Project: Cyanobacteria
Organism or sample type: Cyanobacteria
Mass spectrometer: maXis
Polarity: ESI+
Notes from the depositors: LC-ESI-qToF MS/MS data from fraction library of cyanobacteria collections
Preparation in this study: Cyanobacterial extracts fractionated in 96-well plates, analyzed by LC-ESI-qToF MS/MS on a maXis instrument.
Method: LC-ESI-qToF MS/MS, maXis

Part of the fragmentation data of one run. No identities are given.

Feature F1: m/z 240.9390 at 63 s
Mz 104.9513 Int 7
Mz 134.9949 Int 7
Mz 162.9718 Int 100
Mz 164.9682 Int 16
Mz 175.0084 Int 9
Mz 180.9816 Int 28
Mz 182.9852 Int 7
Mz 198.9926 Int 14
Mz 200.1057 Int 7
Mz 203.0665 Int 6

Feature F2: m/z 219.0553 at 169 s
Mz 107.0861 Int 16
Mz 140.9985 Int 21
Mz 155.0686 Int 18
Mz 162.9723 Int 24
Mz 171.0561 Int 20
Mz 182.0696 Int 20
Mz 184.0618 Int 20
Mz 199.0665 Int 16
Mz 201.9903 Int 17
Mz 217.1030 Int 100

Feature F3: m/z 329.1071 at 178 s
Mz 169.0995 Int 83
Mz 199.1113 Int 71
Mz 203.1457 Int 68
Mz 253.0242 Int 67
Mz 253.0812 Int 70
Mz 260.0963 Int 70
Mz 269.1529 Int 82
Mz 269.2259 Int 69
Mz 318.2378 Int 69
Mz 327.1557 Int 100

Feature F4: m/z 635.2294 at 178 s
Mz 137.0439 Int 8
Mz 140.1383 Int 7
Mz 213.0188 Int 6
Mz 309.0792 Int 6
Mz 329.1714 Int 100
Mz 330.1762 Int 35
Mz 331.1782 Int 16
Mz 341.1734 Int 7
Mz 347.1794 Int 7
Mz 403.2155 Int 7

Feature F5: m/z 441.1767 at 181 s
Mz 203.1030 Int 55
Mz 223.0918 Int 41
Mz 225.0651 Int 39
Mz 235.0974 Int 66
Mz 343.1903 Int 52
Mz 351.2061 Int 41
Mz 399.2270 Int 51
Mz 423.2052 Int 40
Mz 423.2569 Int 53
Mz 439.2134 Int 100

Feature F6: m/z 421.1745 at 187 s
Mz 147.1141 Int 13
Mz 163.1473 Int 12
Mz 191.1783 Int 12
Mz 259.2431 Int 20
Mz 385.2354 Int 53
Mz 386.2372 Int 25
Mz 403.1959 Int 13
Mz 403.2466 Int 100
Mz 404.2498 Int 32
Mz 419.2325 Int 16

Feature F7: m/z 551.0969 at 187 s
Mz 177.0544 Int 17
Mz 211.0632 Int 18
Mz 233.0425 Int 19
Mz 274.9570 Int 100
Mz 275.9609 Int 64
Mz 279.1351 Int 27
Mz 355.1945 Int 26
Mz 392.8825 Int 18
Mz 429.2258 Int 19
Mz 548.2943 Int 32

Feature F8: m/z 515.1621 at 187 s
Mz 179.1043 Int 8
Mz 189.1584 Int 9
Mz 274.9653 Int 8
Mz 430.9342 Int 8
Mz 432.1287 Int 10
Mz 441.1936 Int 11
Mz 467.2540 Int 8
Mz 477.1903 Int 9
Mz 477.2433 Int 12
Mz 513.2668 Int 100

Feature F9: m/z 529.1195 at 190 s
Mz 121.1227 Int 11
Mz 241.0842 Int 10
Mz 252.9741 Int 69
Mz 254.9785 Int 15
Mz 413.2826 Int 10
Mz 493.2005 Int 10
Mz 509.1978 Int 9
Mz 510.1922 Int 12
Mz 511.2178 Int 11
Mz 527.2048 Int 100

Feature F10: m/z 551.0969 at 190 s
Mz 115.9582 Int 8
Mz 121.0657 Int 8
Mz 133.0989 Int 8
Mz 180.0722 Int 10
Mz 274.9581 Int 70
Mz 275.9654 Int 24
Mz 276.9529 Int 13
Mz 447.0466 Int 8
Mz 509.1248 Int 8
Mz 549.1884 Int 100

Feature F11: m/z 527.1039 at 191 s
Mz 252.9770 Int 100
Mz 253.9791 Int 9
Mz 254.9838 Int 8
Mz 256.2098 Int 8
Mz 273.2201 Int 8
Mz 273.2455 Int 7
Mz 485.1994 Int 7
Mz 507.2207 Int 7
Mz 510.2044 Int 9
Mz 525.2786 Int 19

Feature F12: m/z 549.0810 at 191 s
Mz 274.9578 Int 100
Mz 275.2409 Int 14
Mz 275.9669 Int 26
Mz 276.9654 Int 17
Mz 292.1146 Int 9
Mz 368.2292 Int 8
Mz 506.2240 Int 8
Mz 528.2094 Int 8
Mz 529.2532 Int 13
Mz 533.1064 Int 8

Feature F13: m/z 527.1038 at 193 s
Mz 145.1000 Int 7
Mz 252.9764 Int 100
Mz 253.9816 Int 10
Mz 254.9930 Int 7
Mz 297.2160 Int 5
Mz 507.2358 Int 5
Mz 508.2319 Int 7
Mz 509.1927 Int 9
Mz 510.1947 Int 5
Mz 525.2802 Int 15

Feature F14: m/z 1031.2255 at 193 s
Mz 252.9765 Int 50
Mz 253.9790 Int 11
Mz 505.2194 Int 4
Mz 506.2224 Int 5
Mz 509.1938 Int 7
Mz 523.2578 Int 5
Mz 525.2748 Int 7
Mz 527.2052 Int 100
Mz 528.2088 Int 34
Mz 529.2030 Int 10

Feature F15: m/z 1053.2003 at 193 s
Mz 252.9715 Int 11
Mz 274.9504 Int 9
Mz 527.2091 Int 7
Mz 549.1882 Int 100
Mz 550.1878 Int 39
Mz 551.1928 Int 13
Mz 567.2023 Int 8
Mz 801.3041 Int 7
Mz 1051.3951 Int 9
Mz 1051.4550 Int 7

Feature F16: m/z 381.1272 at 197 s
Mz 131.0728 Int 83
Mz 147.0768 Int 73
Mz 191.1779 Int 73
Mz 206.0746 Int 87
Mz 281.1065 Int 76
Mz 319.1260 Int 84
Mz 327.2135 Int 76
Mz 352.1766 Int 89
Mz 378.2322 Int 97
Mz 379.2357 Int 100

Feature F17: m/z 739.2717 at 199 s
Mz 180.1070 Int 5
Mz 196.1065 Int 5
Mz 237.1534 Int 6
Mz 366.0790 Int 6
Mz 381.2023 Int 100
Mz 382.2043 Int 38
Mz 383.2177 Int 11
Mz 573.3732 Int 6
Mz 683.7033 Int 5
Mz 735.3515 Int 7

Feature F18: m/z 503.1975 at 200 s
Mz 193.0481 Int 28
Mz 273.2180 Int 10
Mz 275.2346 Int 17
Mz 397.2745 Int 10
Mz 449.2674 Int 14
Mz 467.2774 Int 100
Mz 468.2800 Int 26
Mz 469.2826 Int 13
Mz 485.2827 Int 17
Mz 487.2128 Int 10

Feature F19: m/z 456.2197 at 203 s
Mz 180.0620 Int 32
Mz 236.1185 Int 32
Mz 273.2195 Int 47
Mz 275.2303 Int 36
Mz 381.1983 Int 100
Mz 437.2282 Int 36
Mz 438.2921 Int 37
Mz 439.2539 Int 33
Mz 441.2655 Int 43
Mz 453.1683 Int 34

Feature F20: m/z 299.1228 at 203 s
Mz 133.0965 Int 57
Mz 147.1201 Int 83
Mz 162.9712 Int 85
Mz 172.0882 Int 82
Mz 212.1281 Int 56
Mz 221.1185 Int 60
Mz 240.9883 Int 100
Mz 247.1088 Int 60
Mz 257.2501 Int 57
Mz 282.0211 Int 67

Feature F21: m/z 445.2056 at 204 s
Mz 161.1305 Int 83
Mz 199.0929 Int 52
Mz 201.1592 Int 72
Mz 257.2193 Int 61
Mz 273.2144 Int 100
Mz 367.2563 Int 52
Mz 383.2163 Int 59
Mz 409.2709 Int 93
Mz 427.2799 Int 94
Mz 428.2839 Int 91

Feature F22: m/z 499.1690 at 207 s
Mz 194.1370 Int 20
Mz 203.1768 Int 27
Mz 245.1207 Int 28
Mz 273.2171 Int 20
Mz 274.2260 Int 31
Mz 455.2774 Int 24
Mz 483.2636 Int 20
Mz 484.2672 Int 23
Mz 485.2824 Int 21
Mz 497.2502 Int 100

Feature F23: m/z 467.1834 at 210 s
Mz 109.0985 Int 23
Mz 223.0555 Int 22
Mz 391.2316 Int 24
Mz 393.1988 Int 27
Mz 409.2300 Int 28
Mz 425.2380 Int 22
Mz 435.2160 Int 24
Mz 447.2672 Int 33
Mz 453.2253 Int 100
Mz 465.2530 Int 55

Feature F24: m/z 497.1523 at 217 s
Mz 409.2678 Int 100
Mz 410.2713 Int 28
Mz 411.2756 Int 9
Mz 435.2445 Int 7
Mz 453.2575 Int 17
Mz 454.2632 Int 11
Mz 479.2329 Int 6
Mz 483.2708 Int 6
Mz 494.2930 Int 7
Mz 495.2638 Int 23

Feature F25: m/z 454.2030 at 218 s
Mz 180.0644 Int 100
Mz 187.1422 Int 39
Mz 199.1467 Int 39
Mz 232.0893 Int 46
Mz 353.1440 Int 39
Mz 412.2956 Int 60
Mz 422.2634 Int 48
Mz 437.2278 Int 86
Mz 439.2425 Int 59
Mz 439.2809 Int 43

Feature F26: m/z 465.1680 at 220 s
Mz 105.0676 Int 18
Mz 153.0166 Int 10
Mz 191.0313 Int 17
Mz 257.2264 Int 11
Mz 297.2158 Int 15
Mz 339.1740 Int 13
Mz 423.2899 Int 11
Mz 445.2567 Int 17
Mz 449.2093 Int 25
Mz 463.2437 Int 100

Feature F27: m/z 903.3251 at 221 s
Mz 189.0128 Int 19
Mz 297.2171 Int 13
Mz 315.2277 Int 8
Mz 423.2490 Int 8
Mz 437.1918 Int 11
Mz 440.2201 Int 7
Mz 463.2451 Int 100
Mz 463.3742 Int 7
Mz 464.2467 Int 38
Mz 465.2545 Int 31

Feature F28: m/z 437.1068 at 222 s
Mz 137.0614 Int 29
Mz 165.0919 Int 48
Mz 223.1266 Int 30
Mz 273.2304 Int 28
Mz 285.3127 Int 28
Mz 294.1285 Int 32
Mz 301.2176 Int 29
Mz 387.1888 Int 28
Mz 421.2361 Int 30
Mz 423.2531 Int 100

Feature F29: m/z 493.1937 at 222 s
Mz 205.0849 Int 8
Mz 210.9867 Int 7
Mz 275.2343 Int 9
Mz 409.2696 Int 100
Mz 423.2496 Int 12
Mz 453.2627 Int 10
Mz 457.2578 Int 10
Mz 475.2674 Int 27
Mz 476.2711 Int 15
Mz 491.2823 Int 16

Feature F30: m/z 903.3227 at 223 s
Mz 399.2108 Int 8
Mz 437.1908 Int 100
Mz 438.1956 Int 23
Mz 463.2442 Int 79
Mz 464.2454 Int 14
Mz 465.2513 Int 17
Mz 493.2852 Int 7
Mz 494.2225 Int 7
Mz 508.3446 Int 7
Mz 635.7018 Int 6

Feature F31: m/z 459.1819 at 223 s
Mz 188.1523 Int 10
Mz 255.2068 Int 16
Mz 273.2194 Int 51
Mz 274.2216 Int 20
Mz 413.2678 Int 15
Mz 414.2639 Int 17
Mz 423.2508 Int 58
Mz 424.2527 Int 19
Mz 441.2612 Int 100
Mz 442.2639 Int 40

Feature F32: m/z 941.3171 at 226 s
Mz 437.0285 Int 5
Mz 437.1930 Int 100
Mz 438.1958 Int 45
Mz 438.2481 Int 6
Mz 439.2001 Int 11
Mz 453.1599 Int 6
Mz 481.2229 Int 12
Mz 482.2265 Int 7
Mz 497.2568 Int 7
Mz 529.3162 Int 5

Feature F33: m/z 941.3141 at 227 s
Mz 275.2493 Int 6
Mz 437.1927 Int 100
Mz 438.1954 Int 28
Mz 453.1657 Int 10
Mz 463.2413 Int 6
Mz 465.2477 Int 8
Mz 481.2196 Int 10
Mz 482.2271 Int 17
Mz 486.3051 Int 6
Mz 688.4308 Int 6

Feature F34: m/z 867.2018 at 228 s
Mz 371.9539 Int 3
Mz 437.1907 Int 12
Mz 438.1966 Int 3
Mz 439.1875 Int 3
Mz 453.1655 Int 100
Mz 454.1700 Int 20
Mz 455.1688 Int 11
Mz 456.1627 Int 7
Mz 504.1965 Int 2
Mz 507.3027 Int 2

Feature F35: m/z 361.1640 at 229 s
Mz 201.1622 Int 12
Mz 235.1353 Int 13
Mz 249.1425 Int 20
Mz 261.1484 Int 16
Mz 273.2186 Int 12
Mz 274.2246 Int 15
Mz 279.1577 Int 24
Mz 325.2173 Int 19
Mz 343.2245 Int 100
Mz 344.2315 Int 20

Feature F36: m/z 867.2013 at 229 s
Mz 423.1994 Int 4
Mz 437.1956 Int 16
Mz 438.1947 Int 6
Mz 453.1657 Int 100
Mz 453.2706 Int 4
Mz 454.1678 Int 23
Mz 455.1664 Int 15
Mz 456.1695 Int 9
Mz 481.2193 Int 4
Mz 763.4235 Int 4

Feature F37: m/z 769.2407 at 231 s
Mz 239.1355 Int 6
Mz 323.2447 Int 6
Mz 355.1824 Int 11
Mz 356.1842 Int 7
Mz 408.2817 Int 6
Mz 413.2311 Int 6
Mz 437.1902 Int 100
Mz 438.1930 Int 38
Mz 439.1969 Int 12
Mz 440.2319 Int 6

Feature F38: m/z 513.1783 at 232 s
Mz 189.0597 Int 31
Mz 314.2535 Int 34
Mz 347.1869 Int 56
Mz 424.6905 Int 31
Mz 466.2262 Int 40
Mz 469.2820 Int 41
Mz 479.3308 Int 42
Mz 497.2940 Int 37
Mz 497.3273 Int 33
Mz 511.2637 Int 100

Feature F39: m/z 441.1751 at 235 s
Mz 271.2047 Int 35
Mz 274.2236 Int 42
Mz 371.1988 Int 31
Mz 380.2094 Int 98
Mz 383.2169 Int 100
Mz 389.2066 Int 40
Mz 401.2290 Int 47
Mz 423.2493 Int 37
Mz 424.2549 Int 38
Mz 439.2460 Int 76

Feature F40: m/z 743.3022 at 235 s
Mz 187.1470 Int 7
Mz 313.2390 Int 7
Mz 383.2165 Int 100
Mz 384.2172 Int 28
Mz 385.2232 Int 13
Mz 387.2472 Int 15
Mz 401.2328 Int 51
Mz 402.2307 Int 12
Mz 499.2781 Int 7
Mz 579.3019 Int 8

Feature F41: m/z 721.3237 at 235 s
Mz 135.1130 Int 11
Mz 255.1350 Int 10
Mz 317.2089 Int 11
Mz 325.2186 Int 12
Mz 343.2231 Int 22
Mz 344.2251 Int 18
Mz 361.2362 Int 100
Mz 362.2361 Int 23
Mz 477.2595 Int 17
Mz 478.2632 Int 14

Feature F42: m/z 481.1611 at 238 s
Mz 207.0242 Int 14
Mz 298.2220 Int 5
Mz 437.2658 Int 100
Mz 438.2672 Int 21
Mz 439.2706 Int 6
Mz 460.2772 Int 8
Mz 463.2380 Int 5
Mz 464.2503 Int 7
Mz 478.2656 Int 6
Mz 479.2688 Int 11

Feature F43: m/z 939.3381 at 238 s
Mz 437.1959 Int 9
Mz 437.2657 Int 41
Mz 438.2667 Int 19
Mz 477.2738 Int 13
Mz 478.2757 Int 9
Mz 481.2548 Int 100
Mz 482.2575 Int 26
Mz 483.2801 Int 10
Mz 484.3049 Int 15
Mz 497.2802 Int 11

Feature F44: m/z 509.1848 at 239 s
Mz 187.1470 Int 59
Mz 237.0328 Int 81
Mz 437.2578 Int 72
Mz 464.3114 Int 40
Mz 465.3013 Int 100
Mz 467.2905 Int 44
Mz 469.2873 Int 99
Mz 483.2516 Int 44
Mz 506.2600 Int 75
Mz 507.2410 Int 92

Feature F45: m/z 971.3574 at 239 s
Mz 437.2695 Int 14
Mz 465.2521 Int 9
Mz 469.2881 Int 13
Mz 479.2419 Int 8
Mz 481.2591 Int 21
Mz 483.3012 Int 19
Mz 509.2859 Int 7
Mz 513.2805 Int 100
Mz 514.2842 Int 24
Mz 515.3022 Int 17

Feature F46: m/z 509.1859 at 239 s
Mz 123.1325 Int 28
Mz 224.1588 Int 29
Mz 235.0565 Int 38
Mz 465.2973 Int 100
Mz 466.2925 Int 52
Mz 469.2905 Int 43
Mz 475.2688 Int 43
Mz 506.2538 Int 43
Mz 507.2815 Int 54
Mz 507.3300 Int 28

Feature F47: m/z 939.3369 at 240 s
Mz 437.2646 Int 38
Mz 439.2777 Int 9
Mz 477.2877 Int 12
Mz 479.2566 Int 8
Mz 481.2535 Int 100
Mz 482.2574 Int 39
Mz 482.3199 Int 9
Mz 483.2996 Int 13
Mz 484.3014 Int 9
Mz 500.2583 Int 8

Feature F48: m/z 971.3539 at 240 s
Mz 438.1907 Int 10
Mz 469.2850 Int 12
Mz 470.2900 Int 12
Mz 481.2527 Int 25
Mz 483.3057 Int 38
Mz 484.3144 Int 15
Mz 509.2704 Int 10
Mz 513.2206 Int 10
Mz 513.2800 Int 100
Mz 514.2873 Int 20

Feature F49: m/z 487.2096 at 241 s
Mz 147.1165 Int 22
Mz 161.1321 Int 28
Mz 175.1464 Int 29
Mz 197.0441 Int 21
Mz 273.2172 Int 23
Mz 283.1234 Int 24
Mz 319.1687 Int 21
Mz 341.2178 Int 21
Mz 469.2912 Int 45
Mz 473.2868 Int 100

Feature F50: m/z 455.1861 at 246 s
Mz 175.1139 Int 27
Mz 187.1451 Int 18
Mz 213.0395 Int 21
Mz 273.2180 Int 34
Mz 275.2379 Int 20
Mz 289.2213 Int 19
Mz 395.2200 Int 24
Mz 413.2295 Int 100
Mz 441.2272 Int 44
Mz 441.2611 Int 23

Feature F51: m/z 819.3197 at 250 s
Mz 200.9567 Int 7
Mz 266.1255 Int 7
Mz 267.1364 Int 10
Mz 329.1854 Int 8
Mz 338.1556 Int 7
Mz 355.1441 Int 7
Mz 383.1894 Int 7
Mz 421.2319 Int 100
Mz 422.2379 Int 34
Mz 563.1278 Int 7

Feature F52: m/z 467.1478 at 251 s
Mz 109.0639 Int 24
Mz 109.1016 Int 27
Mz 137.0575 Int 28
Mz 179.0689 Int 42
Mz 193.0074 Int 54
Mz 197.0794 Int 100
Mz 273.2206 Int 71
Mz 297.2168 Int 28
Mz 465.2577 Int 50
Mz 465.3108 Int 25

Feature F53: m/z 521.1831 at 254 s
Mz 145.1010 Int 13
Mz 175.1454 Int 9
Mz 409.2370 Int 9
Mz 477.2586 Int 11
Mz 481.2187 Int 100
Mz 481.2914 Int 17
Mz 482.2248 Int 22
Mz 501.2770 Int 10
Mz 505.2757 Int 13
Mz 519.3022 Int 10

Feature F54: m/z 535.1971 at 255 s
Mz 261.0758 Int 88
Mz 455.2759 Int 60
Mz 459.2419 Int 75
Mz 491.2101 Int 83
Mz 493.2837 Int 80
Mz 495.2545 Int 69
Mz 495.3317 Int 88
Mz 497.2911 Int 100
Mz 499.3181 Int 68
Mz 505.2625 Int 66

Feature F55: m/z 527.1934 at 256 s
Mz 167.0669 Int 16
Mz 211.0605 Int 17
Mz 251.0471 Int 16
Mz 253.0880 Int 16
Mz 273.2261 Int 16
Mz 424.2771 Int 16
Mz 482.2824 Int 21
Mz 483.3036 Int 22
Mz 487.2155 Int 16
Mz 525.2804 Int 100

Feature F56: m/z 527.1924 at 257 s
Mz 189.0555 Int 29
Mz 327.2028 Int 18
Mz 437.2701 Int 31
Mz 459.2496 Int 16
Mz 465.2961 Int 20
Mz 481.2928 Int 49
Mz 483.2988 Int 31
Mz 507.2754 Int 21
Mz 510.8099 Int 17
Mz 525.2791 Int 100

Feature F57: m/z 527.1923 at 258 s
Mz 269.1105 Int 5
Mz 273.2186 Int 5
Mz 465.9859 Int 5
Mz 481.2873 Int 9
Mz 482.2952 Int 10
Mz 483.2468 Int 4
Mz 491.2764 Int 5
Mz 513.3191 Int 5
Mz 524.2673 Int 7
Mz 525.2784 Int 100

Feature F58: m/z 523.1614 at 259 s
Mz 133.0645 Int 27
Mz 151.1124 Int 24
Mz 247.0602 Int 37
Mz 423.1217 Int 25
Mz 465.2880 Int 26
Mz 481.2537 Int 100
Mz 482.2602 Int 35
Mz 486.2716 Int 30
Mz 507.2590 Int 32
Mz 521.2827 Int 61

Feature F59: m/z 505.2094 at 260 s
Mz 273.2177 Int 25
Mz 441.2613 Int 44
Mz 459.2713 Int 16
Mz 465.2947 Int 46
Mz 466.3021 Int 22
Mz 485.2878 Int 56
Mz 486.2904 Int 18
Mz 487.3003 Int 100
Mz 488.3075 Int 33
Mz 503.2941 Int 17

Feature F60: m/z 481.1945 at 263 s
Mz 149.0586 Int 56
Mz 149.1327 Int 41
Mz 179.0670 Int 39
Mz 185.0404 Int 43
Mz 249.1086 Int 41
Mz 273.2219 Int 39
Mz 275.2382 Int 61
Mz 423.2917 Int 54
Mz 467.2720 Int 84
Mz 479.2410 Int 100

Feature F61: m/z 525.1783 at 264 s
Mz 273.2195 Int 59
Mz 406.2543 Int 38
Mz 423.1833 Int 32
Mz 463.2459 Int 49
Mz 479.2688 Int 44
Mz 481.2862 Int 100
Mz 482.3024 Int 45
Mz 483.2795 Int 40
Mz 507.2779 Int 52
Mz 523.2667 Int 77

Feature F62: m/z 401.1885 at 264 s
Mz 109.0997 Int 58
Mz 119.0825 Int 66
Mz 167.0746 Int 57
Mz 201.1240 Int 68
Mz 201.1616 Int 74
Mz 229.1219 Int 71
Mz 243.1372 Int 58
Mz 384.2576 Int 57
Mz 385.2707 Int 100
Mz 399.2494 Int 56

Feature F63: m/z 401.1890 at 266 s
Mz 109.0983 Int 100
Mz 110.1016 Int 43
Mz 119.0840 Int 33
Mz 173.0959 Int 35
Mz 201.1246 Int 40
Mz 229.1216 Int 65
Mz 273.2218 Int 39
Mz 381.2446 Int 45
Mz 383.2545 Int 36
Mz 383.2939 Int 71

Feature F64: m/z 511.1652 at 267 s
Mz 237.0319 Int 30
Mz 273.2204 Int 39
Mz 423.2542 Int 31
Mz 435.1076 Int 32
Mz 458.3004 Int 30
Mz 467.2723 Int 91
Mz 468.2791 Int 40
Mz 471.3315 Int 34
Mz 508.2904 Int 34
Mz 509.2841 Int 100

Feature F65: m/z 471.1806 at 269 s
Mz 121.0701 Int 18
Mz 149.0565 Int 44
Mz 149.1311 Int 18
Mz 195.0622 Int 15
Mz 257.2234 Int 15
Mz 273.2206 Int 15
Mz 423.2892 Int 18
Mz 425.2630 Int 18
Mz 457.2888 Int 14
Mz 469.2906 Int 100

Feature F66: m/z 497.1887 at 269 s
Mz 179.0351 Int 55
Mz 189.0955 Int 30
Mz 199.1415 Int 30
Mz 201.1683 Int 38
Mz 239.1326 Int 34
Mz 317.2166 Int 34
Mz 332.2333 Int 32
Mz 453.2937 Int 82
Mz 482.3010 Int 45
Mz 495.2633 Int 100

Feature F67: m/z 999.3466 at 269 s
Mz 237.0347 Int 8
Mz 429.2711 Int 4
Mz 441.2645 Int 5
Mz 451.2469 Int 5
Mz 467.2762 Int 11
Mz 489.2794 Int 5
Mz 511.2664 Int 100
Mz 512.2687 Int 24
Mz 513.2776 Int 14
Mz 529.3117 Int 7

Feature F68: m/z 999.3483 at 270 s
Mz 237.0349 Int 3
Mz 423.2409 Int 7
Mz 467.2750 Int 11
Mz 468.2814 Int 6
Mz 481.2540 Int 3
Mz 489.2908 Int 4
Mz 499.3129 Int 3
Mz 511.2649 Int 100
Mz 512.2687 Int 24
Mz 513.2690 Int 6

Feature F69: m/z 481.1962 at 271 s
Mz 165.0535 Int 43
Mz 167.0641 Int 37
Mz 256.2184 Int 60
Mz 262.1832 Int 42
Mz 319.2266 Int 43
Mz 443.2328 Int 38
Mz 445.2308 Int 34
Mz 463.2464 Int 37
Mz 465.2153 Int 35
Mz 479.2507 Int 100

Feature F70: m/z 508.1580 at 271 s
Mz 234.0275 Int 7
Mz 237.0359 Int 41
Mz 371.1466 Int 11
Mz 423.2490 Int 20
Mz 441.2614 Int 16
Mz 467.2757 Int 100
Mz 468.2768 Int 15
Mz 483.2690 Int 7
Mz 489.2863 Int 10
Mz 489.3155 Int 11

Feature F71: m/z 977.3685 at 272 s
Mz 355.2192 Int 14
Mz 411.2733 Int 15
Mz 471.2701 Int 31
Mz 472.2763 Int 25
Mz 481.2905 Int 14
Mz 482.2945 Int 16
Mz 489.2815 Int 100
Mz 490.2888 Int 39
Mz 491.2723 Int 13
Mz 511.2620 Int 20

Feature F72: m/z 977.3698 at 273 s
Mz 215.0569 Int 7
Mz 337.2129 Int 7
Mz 413.2623 Int 7
Mz 429.2603 Int 10
Mz 471.2711 Int 49
Mz 481.2568 Int 14
Mz 484.3167 Int 8
Mz 489.2840 Int 100
Mz 490.2868 Int 48
Mz 491.2914 Int 9

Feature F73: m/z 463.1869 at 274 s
Mz 109.1012 Int 43
Mz 119.0839 Int 42
Mz 145.0952 Int 37
Mz 183.0996 Int 46
Mz 188.9943 Int 100
Mz 213.0278 Int 45
Mz 245.2254 Int 39
Mz 326.1294 Int 92
Mz 445.3001 Int 38
Mz 455.3565 Int 38

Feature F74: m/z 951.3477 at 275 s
Mz 237.0334 Int 5
Mz 423.2463 Int 8
Mz 463.2397 Int 5
Mz 467.2769 Int 14
Mz 468.2788 Int 4
Mz 481.2545 Int 4
Mz 481.2949 Int 4
Mz 511.2645 Int 100
Mz 512.2682 Int 41
Mz 513.2654 Int 9

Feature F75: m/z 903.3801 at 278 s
Mz 447.2509 Int 23
Mz 463.2468 Int 100
Mz 464.2496 Int 33
Mz 464.2757 Int 45
Mz 465.2833 Int 13
Mz 468.2763 Int 9
Mz 479.2722 Int 24
Mz 480.2902 Int 12
Mz 481.2859 Int 13
Mz 512.2646 Int 13

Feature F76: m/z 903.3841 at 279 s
Mz 441.2634 Int 8
Mz 463.2469 Int 63
Mz 463.2758 Int 100
Mz 464.2490 Int 18
Mz 464.2760 Int 32
Mz 465.2417 Int 13
Mz 466.3149 Int 6
Mz 479.2698 Int 8
Mz 481.2886 Int 8
Mz 511.2608 Int 9

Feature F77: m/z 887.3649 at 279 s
Mz 167.0395 Int 18
Mz 442.2723 Int 13
Mz 447.2483 Int 100
Mz 448.2567 Int 67
Mz 451.2425 Int 45
Mz 452.2524 Int 19
Mz 463.2417 Int 18
Mz 463.2786 Int 49
Mz 464.2460 Int 12
Mz 464.2800 Int 14

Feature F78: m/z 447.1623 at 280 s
Mz 188.1444 Int 22
Mz 241.1933 Int 17
Mz 273.2218 Int 43
Mz 278.2402 Int 19
Mz 309.2159 Int 23
Mz 357.2398 Int 22
Mz 401.1049 Int 18
Mz 427.2811 Int 20
Mz 431.2747 Int 100
Mz 444.3004 Int 20

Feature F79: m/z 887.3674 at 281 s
Mz 159.1162 Int 21
Mz 441.2629 Int 34
Mz 442.2651 Int 24
Mz 443.2769 Int 20
Mz 447.2484 Int 100
Mz 448.2501 Int 36
Mz 451.2408 Int 66
Mz 463.2417 Int 42
Mz 463.2800 Int 78
Mz 464.2865 Int 20

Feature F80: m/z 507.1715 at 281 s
Mz 155.0280 Int 11
Mz 189.0124 Int 14
Mz 273.2160 Int 11
Mz 463.2789 Int 100
Mz 464.2860 Int 52
Mz 465.2310 Int 13
Mz 465.2930 Int 14
Mz 469.2672 Int 12
Mz 471.3071 Int 33
Mz 472.3084 Int 18

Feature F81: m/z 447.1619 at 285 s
Mz 173.0177 Int 100
Mz 253.1929 Int 60
Mz 273.2192 Int 86
Mz 274.2100 Int 60
Mz 293.1480 Int 82
Mz 355.1851 Int 60
Mz 411.2480 Int 59
Mz 427.2834 Int 74
Mz 429.2639 Int 63
Mz 445.3201 Int 73

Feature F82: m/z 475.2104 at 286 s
Mz 110.0697 Int 55
Mz 219.1701 Int 62
Mz 257.2208 Int 69
Mz 273.2193 Int 80
Mz 311.2436 Int 61
Mz 338.1227 Int 57
Mz 439.2816 Int 98
Mz 457.2916 Int 80
Mz 458.3001 Int 100
Mz 473.2859 Int 83

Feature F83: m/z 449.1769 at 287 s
Mz 161.1002 Int 22
Mz 173.0189 Int 100
Mz 199.0263 Int 22
Mz 273.2199 Int 49
Mz 274.2200 Int 43
Mz 387.2587 Int 36
Mz 388.2617 Int 22
Mz 414.1568 Int 27
Mz 429.2626 Int 36
Mz 447.2525 Int 100

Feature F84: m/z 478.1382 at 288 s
Mz 107.0882 Int 35
Mz 167.0319 Int 37
Mz 187.1441 Int 63
Mz 191.1421 Int 33
Mz 349.9919 Int 33
Mz 423.2444 Int 51
Mz 438.2648 Int 46
Mz 439.2900 Int 44
Mz 457.2943 Int 100
Mz 475.3045 Int 62

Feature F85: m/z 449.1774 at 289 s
Mz 103.0014 Int 19
Mz 133.9818 Int 18
Mz 173.0180 Int 100
Mz 174.0254 Int 20
Mz 184.0699 Int 19
Mz 190.0953 Int 18
Mz 215.2287 Int 19
Mz 273.2184 Int 23
Mz 373.2173 Int 18
Mz 447.2456 Int 57

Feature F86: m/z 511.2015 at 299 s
Mz 191.1449 Int 17
Mz 193.0102 Int 44
Mz 239.0534 Int 67
Mz 467.2390 Int 100
Mz 467.3101 Int 78
Mz 468.3158 Int 33
Mz 469.2650 Int 24
Mz 496.2869 Int 17
Mz 509.2788 Int 19
Mz 509.3182 Int 19

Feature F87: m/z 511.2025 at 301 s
Mz 193.0105 Int 18
Mz 235.0600 Int 7
Mz 239.0549 Int 24
Mz 240.0621 Int 8
Mz 273.2173 Int 10
Mz 467.2427 Int 24
Mz 467.3093 Int 100
Mz 468.2361 Int 7
Mz 468.3104 Int 27
Mz 469.2480 Int 10

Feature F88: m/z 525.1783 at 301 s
Mz 125.0187 Int 22
Mz 183.0450 Int 17
Mz 251.0499 Int 38
Mz 339.1469 Int 17
Mz 423.2388 Int 26
Mz 441.2733 Int 18
Mz 463.2784 Int 72
Mz 481.2888 Int 100
Mz 508.2706 Int 25
Mz 523.2714 Int 18

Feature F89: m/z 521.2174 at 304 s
Mz 174.0460 Int 31
Mz 251.0494 Int 43
Mz 276.2399 Int 36
Mz 423.2448 Int 43
Mz 463.2771 Int 97
Mz 464.2878 Int 45
Mz 481.2889 Int 100
Mz 485.2856 Int 49
Mz 519.2245 Int 38
Mz 519.2559 Int 31

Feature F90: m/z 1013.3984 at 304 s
Mz 178.0192 Int 10
Mz 442.2669 Int 10
Mz 467.3121 Int 14
Mz 481.2778 Int 15
Mz 511.3059 Int 17
Mz 512.3103 Int 11
Mz 525.2799 Int 100
Mz 526.2853 Int 17
Mz 527.2864 Int 21
Mz 577.3176 Int 10

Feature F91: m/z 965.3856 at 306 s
Mz 331.0944 Int 8
Mz 463.2790 Int 11
Mz 464.2903 Int 8
Mz 481.2895 Int 11
Mz 495.2675 Int 16
Mz 521.3141 Int 26
Mz 525.2799 Int 100
Mz 526.2858 Int 26
Mz 527.2946 Int 9
Mz 528.2918 Int 9

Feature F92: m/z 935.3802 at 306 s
Mz 221.0351 Int 13
Mz 461.2219 Int 11
Mz 463.2851 Int 19
Mz 479.2477 Int 9
Mz 493.2523 Int 24
Mz 495.2693 Int 100
Mz 496.2690 Int 24
Mz 497.2362 Int 11
Mz 497.2831 Int 26
Mz 745.2691 Int 9

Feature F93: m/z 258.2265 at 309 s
Mz 161.0498 Int 30
Mz 189.1064 Int 30
Mz 189.1584 Int 50
Mz 191.1768 Int 27
Mz 193.0810 Int 27
Mz 199.0629 Int 27
Mz 207.1701 Int 27
Mz 221.0507 Int 36
Mz 221.1394 Int 29
Mz 256.2596 Int 100

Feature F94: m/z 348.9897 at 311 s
Mz 128.8590 Int 81
Mz 218.1730 Int 59
Mz 275.2462 Int 63
Mz 278.0196 Int 69
Mz 296.8958 Int 65
Mz 297.1083 Int 64
Mz 308.9015 Int 62
Mz 329.2437 Int 76
Mz 339.1595 Int 80
Mz 347.1949 Int 100

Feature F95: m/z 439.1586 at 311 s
Mz 116.0720 Int 52
Mz 137.0559 Int 50
Mz 165.0210 Int 64
Mz 167.0310 Int 100
Mz 167.0753 Int 53
Mz 257.2307 Int 47
Mz 323.1845 Int 49
Mz 360.9164 Int 56
Mz 423.2860 Int 47
Mz 437.2326 Int 50

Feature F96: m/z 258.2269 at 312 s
Mz 91.0684 Int 63
Mz 179.1498 Int 82
Mz 194.9548 Int 67
Mz 207.1761 Int 89
Mz 208.1855 Int 100
Mz 232.1082 Int 75
Mz 232.9244 Int 69
Mz 238.2230 Int 88
Mz 241.2083 Int 60
Mz 256.2649 Int 92

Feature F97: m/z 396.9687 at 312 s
Mz 122.9760 Int 14
Mz 140.0533 Int 28
Mz 157.0789 Int 16
Mz 167.0241 Int 19
Mz 175.0088 Int 24
Mz 202.9991 Int 23
Mz 238.9762 Int 41
Mz 240.9752 Int 46
Mz 242.9762 Int 23
Mz 395.0468 Int 100

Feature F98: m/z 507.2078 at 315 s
Mz 195.0574 Int 55
Mz 231.0598 Int 100
Mz 261.1534 Int 53
Mz 275.2341 Int 66
Mz 355.2530 Int 57
Mz 447.2067 Int 59
Mz 455.2974 Int 50
Mz 467.3056 Int 49
Mz 482.2414 Int 61
Mz 487.3379 Int 52

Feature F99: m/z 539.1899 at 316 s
Mz 140.0702 Int 70
Mz 217.0475 Int 63
Mz 265.0571 Int 76
Mz 404.1994 Int 70
Mz 477.3207 Int 61
Mz 493.2956 Int 83
Mz 501.2715 Int 62
Mz 513.3090 Int 61
Mz 516.7499 Int 61
Mz 537.3086 Int 100

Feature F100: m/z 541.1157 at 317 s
Mz 282.1290 Int 24
Mz 301.0970 Int 25
Mz 311.1651 Int 28
Mz 367.0666 Int 24
Mz 372.1812 Int 25
Mz 464.2890 Int 36
Mz 473.2008 Int 28
Mz 481.2597 Int 24
Mz 500.2796 Int 27
Mz 539.2953 Int 100

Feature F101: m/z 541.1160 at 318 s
Mz 266.9880 Int 19
Mz 273.2163 Int 20
Mz 462.2372 Int 25
Mz 463.2780 Int 41
Mz 481.2504 Int 19
Mz 497.2834 Int 27
Mz 511.2873 Int 19
Mz 512.2931 Int 19
Mz 538.3210 Int 30
Mz 539.3007 Int 100

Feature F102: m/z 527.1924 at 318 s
Mz 237.1278 Int 33
Mz 447.2766 Int 31
Mz 451.2672 Int 29
Mz 479.2416 Int 33
Mz 483.2619 Int 46
Mz 495.2683 Int 61
Mz 496.2726 Int 36
Mz 524.2444 Int 38
Mz 524.3409 Int 38
Mz 525.2862 Int 100

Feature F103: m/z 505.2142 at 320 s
Mz 149.0214 Int 26
Mz 181.0471 Int 14
Mz 215.0750 Int 15
Mz 273.2130 Int 15
Mz 455.2762 Int 41
Mz 456.2850 Int 22
Mz 463.2796 Int 100
Mz 464.2824 Int 34
Mz 487.3016 Int 52
Mz 489.3064 Int 14

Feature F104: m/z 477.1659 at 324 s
Mz 203.0313 Int 72
Mz 377.2457 Int 34
Mz 378.2498 Int 60
Mz 410.2735 Int 31
Mz 438.2695 Int 48
Mz 439.2387 Int 30
Mz 439.2738 Int 86
Mz 443.2628 Int 40
Mz 456.2805 Int 100
Mz 457.2845 Int 31

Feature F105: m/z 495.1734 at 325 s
Mz 397.1337 Int 5
Mz 413.2382 Int 5
Mz 451.2793 Int 100
Mz 452.2856 Int 25
Mz 452.3469 Int 5
Mz 453.2828 Int 7
Mz 478.2818 Int 5
Mz 492.2715 Int 5
Mz 493.2319 Int 10
Mz 493.2883 Int 9

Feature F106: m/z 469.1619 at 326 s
Mz 149.0214 Int 28
Mz 157.1001 Int 23
Mz 273.2207 Int 24
Mz 377.2406 Int 60
Mz 395.2591 Int 27
Mz 405.2419 Int 19
Mz 423.2481 Int 41
Mz 437.2657 Int 89
Mz 441.2586 Int 28
Mz 455.2765 Int 100

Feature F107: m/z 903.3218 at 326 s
Mz 174.9953 Int 6
Mz 203.0308 Int 31
Mz 205.0461 Int 8
Mz 449.2308 Int 10
Mz 463.2351 Int 6
Mz 477.2575 Int 100
Mz 478.2613 Int 24
Mz 479.2573 Int 8
Mz 495.2749 Int 7
Mz 837.2188 Int 6

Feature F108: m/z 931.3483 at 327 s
Mz 121.1141 Int 10
Mz 203.0395 Int 13
Mz 204.0329 Int 10
Mz 235.0230 Int 10
Mz 432.2617 Int 10
Mz 449.2251 Int 16
Mz 477.2573 Int 100
Mz 478.2588 Int 38
Mz 479.2686 Int 13
Mz 509.2443 Int 21

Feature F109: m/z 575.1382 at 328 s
Mz 151.0710 Int 10
Mz 451.2751 Int 18
Mz 491.2701 Int 19
Mz 495.2702 Int 100
Mz 496.2792 Int 29
Mz 497.2911 Int 12
Mz 529.3331 Int 10
Mz 537.3198 Int 12
Mz 557.2559 Int 11
Mz 572.3210 Int 18

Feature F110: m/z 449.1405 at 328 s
Mz 157.0977 Int 5
Mz 225.1640 Int 6
Mz 355.2238 Int 11
Mz 393.2392 Int 6
Mz 401.2592 Int 6
Mz 411.2485 Int 14
Mz 412.2594 Int 5
Mz 429.2620 Int 100
Mz 430.2693 Int 37
Mz 447.2622 Int 17

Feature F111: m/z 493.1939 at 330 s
Mz 219.0615 Int 100
Mz 220.0680 Int 46
Mz 419.2504 Int 90
Mz 449.2287 Int 75
Mz 451.2809 Int 61
Mz 455.2752 Int 43
Mz 473.2881 Int 99
Mz 474.2905 Int 57
Mz 491.2289 Int 53
Mz 491.2813 Int 81

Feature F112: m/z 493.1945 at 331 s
Mz 187.1448 Int 25
Mz 219.0632 Int 33
Mz 275.2397 Int 21
Mz 419.2562 Int 26
Mz 451.2754 Int 26
Mz 455.2764 Int 39
Mz 456.2776 Int 31
Mz 473.2888 Int 100
Mz 474.2923 Int 48
Mz 491.2776 Int 26

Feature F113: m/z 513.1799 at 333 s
Mz 149.0625 Int 56
Mz 198.0174 Int 69
Mz 452.2626 Int 56
Mz 453.2883 Int 60
Mz 455.2423 Int 65
Mz 467.2762 Int 55
Mz 469.2537 Int 100
Mz 469.2844 Int 62
Mz 470.2554 Int 63
Mz 511.2723 Int 80

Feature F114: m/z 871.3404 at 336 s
Mz 173.0197 Int 17
Mz 291.0583 Int 4
Mz 297.2144 Int 5
Mz 447.2483 Int 100
Mz 447.8650 Int 4
Mz 448.2522 Int 39
Mz 449.2535 Int 7
Mz 450.2603 Int 5
Mz 465.2527 Int 8
Mz 516.1218 Int 4

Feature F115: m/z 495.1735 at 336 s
Mz 269.1270 Int 28
Mz 275.2428 Int 24
Mz 311.1120 Int 23
Mz 333.2488 Int 27
Mz 349.1849 Int 27
Mz 400.2449 Int 26
Mz 437.9310 Int 27
Mz 452.2296 Int 24
Mz 493.2921 Int 100
Mz 493.4043 Int 22

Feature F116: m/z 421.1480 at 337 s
Mz 135.1148 Int 10
Mz 153.0526 Int 100
Mz 179.0660 Int 10
Mz 189.1269 Int 10
Mz 205.1568 Int 10
Mz 245.1874 Int 10
Mz 271.2035 Int 14
Mz 273.1481 Int 11
Mz 273.2224 Int 38
Mz 407.2577 Int 31

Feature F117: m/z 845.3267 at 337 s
Mz 146.9806 Int 6
Mz 221.0520 Int 5
Mz 301.1932 Int 4
Mz 321.1401 Int 11
Mz 419.2874 Int 4
Mz 421.2304 Int 100
Mz 422.2340 Int 31
Mz 423.2328 Int 6
Mz 447.2484 Int 6
Mz 453.2868 Int 3

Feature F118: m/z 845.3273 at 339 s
Mz 221.0501 Int 6
Mz 259.0865 Int 4
Mz 321.1417 Int 12
Mz 407.1968 Int 4
Mz 421.2317 Int 100
Mz 422.2314 Int 23
Mz 423.2381 Int 9
Mz 447.2500 Int 8
Mz 570.3179 Int 4
Mz 744.3560 Int 4
